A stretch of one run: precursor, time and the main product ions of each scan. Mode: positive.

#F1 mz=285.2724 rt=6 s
117.0886=100,
243.2308=95,
283.2636=78,
248.2478=63,
266.2581=63,
261.2386=62,
247.2365=60,
201.1797=49,
231.9259=49,
235.0915=46

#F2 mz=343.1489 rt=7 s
163.0748=100,
105.0331=31,
164.0755=16,
106.0367=14,
165.0805=5,
313.1981=4,
326.1902=3,
105.9813=3,
222.1159=3,
276.9658=3

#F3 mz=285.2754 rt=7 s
285.2782=100,
243.2277=6,
125.0949=5,
139.1107=5,
229.2118=5,
265.2545=5,
191.1768=4,
267.8666=4,
95.0871=4,
141.1243=4

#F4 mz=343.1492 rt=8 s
163.0740=100,
105.0322=51,
164.0780=17,
163.1051=6,
106.0396=5,
202.1299=5,
163.0187=5,
240.2252=5,
183.9453=4,
298.9691=4

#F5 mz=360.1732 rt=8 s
163.0733=100,
105.0331=49,
164.0795=13,
343.1521=12,
251.1157=5,
313.1980=5,
158.1989=4,
223.0591=4,
227.1636=4,
317.0945=4

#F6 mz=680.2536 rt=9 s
365.1344=100,
337.1030=65,
366.1369=20,
338.1078=16,
367.1375=11,
293.9713=6,
437.0146=6,
253.0888=6,
365.1992=5,
417.8896=5

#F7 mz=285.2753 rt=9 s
285.2775=100,
223.2047=8,
133.1028=7,
265.0142=6,
149.1328=5,
243.2361=5,
243.8349=5,
163.1508=5,
95.0852=5,
118.0985=5

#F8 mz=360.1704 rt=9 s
163.0745=100,
105.0331=20,
164.0770=17,
343.1516=11,
301.1389=6,
106.0375=5,
304.1168=5,
222.0063=5,
219.0656=5,
344.1550=4

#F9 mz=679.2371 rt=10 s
365.1347=100,
337.1035=37,
366.1380=21,
338.1036=16,
367.1382=11,
444.0961=4,
339.1185=3,
565.1747=3,
368.6572=3,
243.0989=3

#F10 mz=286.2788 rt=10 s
286.2825=100,
167.1391=21,
195.1792=20,
248.1411=16,
117.0916=14,
129.0897=14,
201.1814=14,
215.2073=14,
233.9255=14,
254.1399=14

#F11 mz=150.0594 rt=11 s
105.0332=100,
150.0612=62,
131.9995=45,
130.9645=27,
148.0253=21,
110.9693=19,
106.0366=16,
128.0257=16

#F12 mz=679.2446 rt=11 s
365.1343=100,
337.1033=42,
366.1374=26,
338.1061=14,
95.0852=4,
244.1205=4,
659.0717=4,
509.7223=4,
345.2808=3,
203.0610=3

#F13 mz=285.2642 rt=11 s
117.0894=100,
261.2376=41,
199.1140=36,
261.0963=35,
274.0914=35,
283.1561=35,
209.9030=33,
224.9337=33,
227.2056=33,
240.0004=33

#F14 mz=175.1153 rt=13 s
175.1186=100,
159.0763=52,
113.0712=8,
158.0928=6,
116.0712=4,
144.0138=3,
162.0244=3,
115.0861=3,
128.0181=3,
160.0779=3

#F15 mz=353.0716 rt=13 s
203.0520=100,
198.0813=87,
176.1024=76,
98.9754=71,
178.0609=66,
170.9962=65,
176.0418=59,
264.0768=50,
150.0055=47,
189.0177=45

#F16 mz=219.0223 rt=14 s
219.0260=100,
200.0428=9,
161.0286=6,
191.0387=4,
217.1053=4,
203.0507=3,
101.0102=3,
197.0352=3,
158.9977=3,
178.1167=3

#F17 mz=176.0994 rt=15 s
159.0759=100,
176.1023=32,
113.0698=9,
160.0797=9,
130.0960=6,
116.0693=5,
158.0916=3,
114.0551=2

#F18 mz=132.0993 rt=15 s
132.1007=100,
116.0692=10,
130.0491=10,
130.0954=9,
112.0859=8,
115.0881=4,
130.1563=4,
117.0740=3,
87.0985=2,
113.0902=2

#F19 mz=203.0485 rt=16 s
203.0512=100,
188.0699=45,
118.0649=9,
146.0579=7,
159.0912=5,
199.8974=4,
117.0707=3,
132.1015=3,
132.0804=3,
144.0752=3

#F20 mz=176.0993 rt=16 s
159.0757=100,
176.1022=30,
113.0706=11,
160.0784=10,
116.0703=9,
158.0900=4,
130.0970=4,
161.0793=2

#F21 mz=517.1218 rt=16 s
517.1294=100,
515.1680=14,
176.1040=6,
381.1035=5,
156.0745=4,
198.0857=3,
235.1280=3,
340.0793=3,
266.0637=3,
336.0772=3

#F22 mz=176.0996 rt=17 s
159.0759=100,
176.1028=38,
113.0704=9,
160.0788=7,
116.0694=4,
133.0975=3,
115.0850=2,
130.0958=2

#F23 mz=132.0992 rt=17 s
132.1012=100,
130.0487=26,
116.0701=17,
130.1591=7,
130.0950=7,
116.0338=4,
112.0852=3,
113.0947=2,
116.1083=2,
86.0976=2

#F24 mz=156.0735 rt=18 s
156.0765=100,
110.0708=56,
111.0727=7,
95.0601=4,
93.0433=3,
113.0707=3,
115.0863=2,
111.0238=1

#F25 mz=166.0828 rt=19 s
120.0801=100,
166.0856=42,
103.0534=24,
121.0830=13,
123.0447=5,
131.0484=5,
104.0555=4,
149.0588=3,
149.0268=3,
109.0627=3

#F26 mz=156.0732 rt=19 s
156.0764=100,
110.0707=60,
93.0445=7,
111.0725=7,
139.0466=4,
95.0593=3,
133.0395=3,
113.0704=2,
114.0555=2,
141.0890=2

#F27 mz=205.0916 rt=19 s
188.0697=100,
203.0517=80,
189.0716=32,
146.0623=27,
205.0936=25,
130.0501=23,
144.0819=21,
203.1516=20,
143.0706=20,
118.0643=19

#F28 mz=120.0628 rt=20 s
120.0649=100,
118.0851=90,
93.0444=55,
102.0553=42,
103.0529=18,
91.0564=14,
83.9328=9,
104.0733=9,
101.8632=8,
114.9609=8

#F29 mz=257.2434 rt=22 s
257.2471=100,
130.0492=64,
163.0773=13,
239.1215=10,
94.0663=9,
237.2284=9,
139.1176=9,
240.2378=8,
103.0788=8,
170.0573=8

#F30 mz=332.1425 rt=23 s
149.0595=100,
105.0326=18,
203.0511=15,
150.0605=14,
315.1186=10,
267.2674=7,
285.2756=6,
132.1010=6,
155.1085=5,
308.1591=5

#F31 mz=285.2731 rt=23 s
106.0485=100,
156.0750=64,
157.0813=63,
267.1538=60,
135.1128=54,
283.2578=53,
257.2471=49,
191.0375=47,
150.1422=43,
172.0453=43

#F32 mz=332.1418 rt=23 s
149.0588=100,
203.0510=20,
105.0327=16,
150.0636=9,
132.1010=6,
285.2790=6,
106.0387=5,
167.0702=4,
273.1017=4,
204.0557=4

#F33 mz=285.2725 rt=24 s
265.2471=100,
283.1534=93,
275.2612=86,
257.2438=74,
283.2582=70,
200.0409=67,
135.1174=65,
191.1659=63,
243.2313=63,
173.9647=60

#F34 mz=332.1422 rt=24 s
149.0588=100,
105.0338=18,
150.0613=17,
285.2767=11,
315.1247=11,
205.0976=9,
132.0997=7,
303.2922=6,
286.2776=5,
288.0227=5

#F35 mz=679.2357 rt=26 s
365.1336=100,
337.1037=35,
366.1386=26,
338.1072=10,
338.2242=8,
422.9527=8,
243.0904=7,
365.0777=7,
158.8974=7,
226.0175=6

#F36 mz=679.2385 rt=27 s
365.1329=100,
337.1040=39,
366.1356=27,
338.1002=10,
149.0600=8,
428.1696=8,
253.0192=7,
276.1922=7,
367.1410=7,
477.5729=7

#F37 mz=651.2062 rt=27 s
337.1016=100,
338.1078=13,
339.1107=11,
150.0593=8,
200.9869=7,
307.1407=7,
307.1755=7,
310.0955=7,
469.5215=7,
217.0663=7

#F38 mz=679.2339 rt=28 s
365.1336=100,
337.1036=86,
366.1402=22,
338.1058=12,
348.2203=6,
339.1037=5,
344.1513=5,
191.0284=5,
386.4143=4,
415.0737=4

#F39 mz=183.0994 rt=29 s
183.1001=100,
181.0814=21,
133.0271=13,
165.0527=13,
97.9676=12,
119.0501=11,
137.0563=10,
131.9675=8,
98.9605=8,
113.9663=8

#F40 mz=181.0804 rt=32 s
181.0831=100,
159.9669=44,
141.9576=42,
179.0666=41,
165.0870=33,
165.0548=28,
147.0436=27,
163.1355=26,
97.9680=21,
155.1034=21

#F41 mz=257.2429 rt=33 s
257.2463=100,
163.0707=14,
237.2197=14,
239.1297=10,
126.0403=10,
247.0273=10,
190.9706=9,
213.9229=9,
238.8313=9,
133.0638=9

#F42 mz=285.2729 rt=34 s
265.2497=100,
139.1098=89,
137.1331=70,
138.9715=64,
124.9845=61,
95.0890=59,
241.2092=59,
283.1622=59,
283.2780=59,
171.1363=55

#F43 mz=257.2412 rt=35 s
163.0747=100,
237.2275=44,
239.1216=44,
255.0661=44,
95.0840=40,
205.0262=40,
249.0790=40,
103.0774=38,
118.0358=38,
123.0769=38

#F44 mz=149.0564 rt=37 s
149.0596=100,
105.0342=21,
132.0036=17,
119.0163=8,
126.0493=7,
130.0084=7,
106.0223=7,
107.0813=7,
131.0647=7,
94.0663=6

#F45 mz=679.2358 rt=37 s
365.1331=100,
337.1040=43,
366.1377=22,
338.1046=9,
367.1439=9,
525.0662=8,
322.1740=7,
552.9480=7,
322.9417=6,
340.9868=6

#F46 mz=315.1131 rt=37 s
149.0586=100,
105.0319=17,
177.0910=10,
150.0612=9,
171.0964=7,
254.0100=5,
139.0138=4,
312.8535=4,
135.0943=4,
82.0113=4

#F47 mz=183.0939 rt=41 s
183.0976=100,
181.0827=29,
177.9786=14,
141.9566=14,
137.0981=13,
149.0502=12,
107.0976=10,
148.0591=10,
122.0721=9,
162.0403=9

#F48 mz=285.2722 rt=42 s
215.1956=100,
265.2518=93,
247.2374=72,
199.1673=63,
117.0907=62,
187.1735=60,
163.0754=55,
283.1526=50,
211.1145=47,
129.1258=43

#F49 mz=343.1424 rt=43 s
163.0749=100,
105.0324=23,
164.0772=13,
183.0981=8,
106.0366=4,
207.0152=3,
340.7077=3,
263.0951=3,
297.2048=2,
313.0960=2

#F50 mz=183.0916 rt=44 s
181.0826=100,
167.1031=61,
97.9656=55,
159.9664=54,
165.0497=44,
137.0921=43,
141.9557=43,
165.0887=41,
145.9308=34,
118.0401=33

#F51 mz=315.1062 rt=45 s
149.0589=100,
105.0326=27,
150.0613=19,
177.0888=14,
106.0380=6,
183.0986=4,
260.8812=4,
233.9803=3,
290.9624=3,
299.2547=3

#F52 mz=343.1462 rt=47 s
163.0742=100,
105.0332=21,
164.0765=18,
183.1028=6,
341.2621=5,
267.0344=4,
264.1055=3,
181.0822=3,
197.0072=3,
313.1630=3

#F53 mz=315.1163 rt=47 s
149.0593=100,
105.0330=41,
150.0626=20,
177.0878=11,
157.0836=10,
183.1023=6,
169.0439=6,
178.0955=6,
106.0337=5,
107.0381=5

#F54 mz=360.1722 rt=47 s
163.0745=100,
105.0337=36,
164.0798=16,
165.0780=8,
301.1438=7,
258.0725=5,
235.0123=5,
203.0611=5,
285.0813=5,
322.0847=5

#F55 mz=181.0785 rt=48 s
159.9685=100,
141.9605=98,
179.0649=80,
123.0774=73,
173.0115=66,
178.0715=64,
147.0762=61,
127.9807=55,
105.0664=52,
97.0644=50

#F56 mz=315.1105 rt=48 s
149.0586=100,
105.0338=41,
150.0625=19,
177.0896=10,
190.0158=6,
263.0133=6,
230.1037=6,
181.0768=6,
249.0679=6,
256.0387=6

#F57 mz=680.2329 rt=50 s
365.1325=100,
337.1041=42,
366.1393=28,
338.1076=22,
367.1458=8,
343.1416=6,
440.0289=5,
521.0377=5,
660.5580=5,
209.0168=5

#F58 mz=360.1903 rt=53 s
163.0741=100,
105.0332=34,
164.0780=16,
171.0324=6,
322.2061=6,
106.0386=6,
134.0771=6,
95.0484=5,
159.0327=5,
162.9934=5

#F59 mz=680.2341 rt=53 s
365.1351=100,
337.1028=81,
366.1383=45,
338.1034=8,
574.0334=8,
526.4929=7,
365.7540=7,
449.0410=7,
205.0940=6,
401.0735=6

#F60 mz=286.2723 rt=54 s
145.8683=100,
209.0972=97,
131.1033=93,
225.2200=93,
266.2519=93,
134.9371=90,
267.1642=90,
155.0687=86,
173.1606=86,
100.9901=83

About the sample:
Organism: Homo sapiens
Instrument: maXis
Sample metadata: material: skin swab
Study: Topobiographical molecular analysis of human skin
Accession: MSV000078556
